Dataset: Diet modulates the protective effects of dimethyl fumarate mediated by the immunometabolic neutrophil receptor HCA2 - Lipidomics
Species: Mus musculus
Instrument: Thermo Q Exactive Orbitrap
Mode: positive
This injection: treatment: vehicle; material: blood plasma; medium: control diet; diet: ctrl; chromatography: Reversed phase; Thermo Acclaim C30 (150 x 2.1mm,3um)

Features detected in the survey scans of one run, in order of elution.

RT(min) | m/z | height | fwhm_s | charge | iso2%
16.79 | 1167.5908 | 2.5e5 | 18 | 1 | 47
16.79 | 974.1571 | 2.3e5 | 9 | - | -
16.79 | 874.7480 | 2.1e5 | 11 | 1 | -
16.83 | 828.6829 | 3.4e6 | 19 | 1 | 15
16.83 | 1126.6211 | 2.4e5 | 18 | - | -
16.86 | 917.7197 | 6.7e6 | 19 | 1 | -
16.86 | 912.7673 | 1.8e6 | 18 | 1 | -
16.86 | 878.7318 | 1.6e6 | 18 | - | -
16.86 | 844.6781 | 1.6e6 | 30 | 1 | 17
16.86 | 998.7566 | 7.5e5 | 10 | 1 | -
16.86 | 933.6934 | 7.5e5 | 18 | 1 | 20
16.86 | 954.7866 | 5.4e5 | 19 | 1 | -
16.86 | 953.7920 | 2.5e5 | 19 | - | -
16.88 | 1649.3721 | 5.9e5 | 7 | 1 | 65
16.88 | 939.7059 | 4.6e5 | 10 | 1 | -
16.88 | 934.7493 | 2.6e5 | 14 | - | -
16.88 | 1646.3703 | 2.1e5 | 7 | 1 | -
16.91 | 794.6870 | 5.8e6 | 10 | 1 | 16
16.91 | 812.6983 | 4.5e6 | 10 | 1 | 14
16.91 | 632.6338 | 2.7e6 | 10 | 1 | 10
16.91 | 786.6374 | 1.1e6 | 11 | 1 | 11
16.91 | 902.6634 | 4.9e5 | 10 | 1 | -
16.91 | 614.6232 | 4.6e5 | 8 | 1 | -
16.91 | 808.6202 | 2.6e5 | 11 | - | -
16.91 | 645.6202 | 2.3e5 | 18 | 1 | -
16.91 | 1038.6419 | 2.2e5 | 11 | 1 | -
16.95 | 865.6885 | 8.8e5 | 15 | 1 | -
16.95 | 880.7118 | 3.2e5 | 27 | - | -
16.95 | 753.5792 | 3.0e5 | 11 | 1 | -
16.97 | 670.6111 | 1.8e6 | 10 | 1 | -
16.97 | 650.6447 | 9.9e5 | 10 | 1 | 10
16.97 | 630.6187 | 8.1e5 | 10 | 1 | -
16.97 | 648.6294 | 4.4e5 | 10 | 1 | -
16.97 | 903.2847 | 2.2e5 | 8 | 1 | -
16.97 | 863.6697 | 2.1e5 | 37 | - | -
16.99 | 672.6265 | 1.3e6 | 10 | 1 | 11
17.02 | 894.6940 | 3.1e6 | 16 | 1 | 24
17.02 | 916.6747 | 3.3e5 | 14 | 1 | -
17.02 | 890.6942 | 2.8e5 | 38 | - | -
17.04 | 617.5146 | 2.4e5 | 12 | 1 | 20
17.04 | 814.6909 | 2.4e5 | 30 | - | -
17.08 | 1000.7754 | 1.1e6 | 9 | 1 | 27
17.14 | 646.6121 | 1.7e6 | 9 | 1 | 9
17.14 | 891.7053 | 1.5e6 | 30 | 1 | -
17.14 | 624.6300 | 1.1e6 | 9 | 1 | -
17.14 | 606.6194 | 2.8e5 | 11 | 1 | -
17.14 | 887.7546 | 2.7e5 | 41 | - | -
17.17 | 1054.2997 | 8.9e5 | 11 | 1 | 96
17.17 | 684.6279 | 8.2e5 | 11 | 1 | 12
17.17 | 644.6352 | 3.5e5 | 9 | 1 | -
17.17 | 812.6551 | 2.3e5 | 12 | 1 | -
17.20 | 920.7409 | 2.5e6 | 20 | 1 | -
17.20 | 599.5040 | 6.5e5 | 30 | 1 | -
17.20 | 935.7103 | 3.7e5 | 18 | 1 | 19
17.20 | 916.7860 | 3.0e5 | 22 | - | -
17.23 | 952.7728 | 2.5e5 | 15 | 1 | -
17.25 | 915.7064 | 3.5e6 | 15 | 1 | -
17.25 | 910.7512 | 2.2e6 | 13 | 1 | -
17.25 | 769.6114 | 1.3e6 | 9 | 1 | 14
17.25 | 747.6297 | 1.3e6 | 9 | 1 | 19
17.25 | 931.6797 | 3.6e5 | 13 | 1 | -
17.25 | 785.5869 | 3.4e5 | 13 | - | -
17.25 | 839.7016 | 3.1e5 | 11 | 1 | -
17.25 | 945.8099 | 2.7e5 | 9 | 1 | -
17.25 | 477.3366 | 2.6e5 | 9 | 1 | -
17.25 | 485.3993 | 2.1e5 | 9 | - | -
17.25 | 960.6658 | 2.0e5 | 21 | 1 | -
17.28 | 870.6957 | 4.5e6 | 17 | 1 | 17
17.28 | 976.7745 | 4.0e5 | 11 | 1 | 26
17.28 | 773.6023 | 2.3e5 | 9 | 1 | -
17.32 | 690.6374 | 2.8e6 | 11 | 1 | 11
17.32 | 668.6553 | 2.7e6 | 9 | 1 | 11
17.32 | 650.6452 | 4.5e5 | 11 | 1 | 20
17.32 | 892.6764 | 4.3e5 | 16 | 1 | -
17.32 | 733.6139 | 3.4e5 | 9 | 1 | -
17.32 | 986.7580 | 3.4e5 | 11 | 1 | -
17.32 | 751.6240 | 2.6e5 | 9 | 1 | -
17.32 | 1008.7400 | 2.0e5 | 11 | 1 | -
17.35 | 618.6187 | 7.1e6 | 10 | 1 | 10
17.35 | 636.6293 | 3.7e6 | 10 | 1 | 11
17.35 | 1294.2337 | 9.9e5 | 9 | 1 | 41
17.35 | 600.6080 | 8.6e5 | 10 | 1 | 8
17.35 | 930.7199 | 4.7e5 | 9 | 1 | -
17.35 | 674.5851 | 3.9e5 | 10 | 1 | 12
17.35 | 935.6730 | 3.5e5 | 9 | 1 | 26
17.35 | 1326.2601 | 2.7e5 | 7 | 1 | 46
17.38 | 969.7518 | 2.2e5 | 17 | 1 | 25
17.38 | 939.7648 | 2.1e5 | 18 | 1 | 19
17.41 | 867.7054 | 7.2e5 | 36 | 1 | -
17.41 | 889.6907 | 4.0e5 | 17 | - | -
17.41 | 960.7665 | 2.6e5 | 22 | 1 | -
17.41 | 884.7377 | 2.3e5 | 14 | 1 | -
17.41 | 705.5803 | 2.3e5 | 10 | 1 | -
17.43 | 965.7220 | 3.4e5 | 22 | 1 | -
17.43 | 863.6721 | 2.2e5 | 12 | 1 | -
17.45 | 829.7172 | 5.2e6 | 16 | 1 | 14
17.45 | 912.7670 | 1.7e6 | 11 | 1 | -
17.45 | 918.7253 | 1.3e6 | 15 | - | -
17.45 | 851.6993 | 1.0e6 | 16 | 1 | -
17.45 | 791.6165 | 3.3e5 | 13 | 1 | 16
